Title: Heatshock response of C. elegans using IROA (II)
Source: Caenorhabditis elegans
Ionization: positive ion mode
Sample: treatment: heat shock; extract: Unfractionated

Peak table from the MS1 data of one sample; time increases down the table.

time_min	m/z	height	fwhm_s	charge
4.45	165.112	4.1e6	3	1
4.46	261.131	8.9e6	3	1
4.46	81.521	3.6e6	1	-
4.46	221.170	1.6e6	3	2
4.47	102.034	1.6e7	4	-
4.47	139.075	2.8e6	3	1
4.47	197.079	2.5e6	3	-
4.47	157.086	2.4e6	3	1
4.48	107.049	2.5e6	3	1
4.49	81.521	3.5e6	4	-
4.50	146.118	3.5e6	4	-
4.50	176.074	2.9e6	3	-
4.50	141.079	2.8e6	3	-
4.50	179.084	2.3e6	3	-
4.50	183.102	1.9e6	3	1
4.50	304.117	1.8e6	3	-
4.50	307.127	9.7e6	3	-
4.50	306.124	4.6e6	3	-
4.50	136.062	3.6e6	3	-
4.50	305.120	2.6e6	3	-
4.50	140.143	2.6e6	22	1
4.51	105.101	2.6e6	3	1
4.51	275.110	1.9e6	3	1
4.53	102.034	1.6e7	3	-
4.53	81.521	3.2e6	2	-
4.56	413.141	3.0e6	3	-
4.56	414.145	2.4e6	3	1
4.56	427.189	1.9e6	3	1
4.56	327.148	1.6e6	3	1
4.56	100.076	1.6e7	1	-
4.57	113.060	3.1e6	3	1
4.57	85.065	1.9e6	3	1
4.57	110.522	1.8e6	29	-
4.58	152.138	1.0e7	2	-
4.58	151.134	3.6e6	3	-
4.58	81.521	3.3e6	3	-
4.58	146.118	8.6e6	3	-
4.58	147.121	2.9e6	2	1
4.59	100.076	1.6e7	9	-
4.61	301.126	2.3e6	2	-
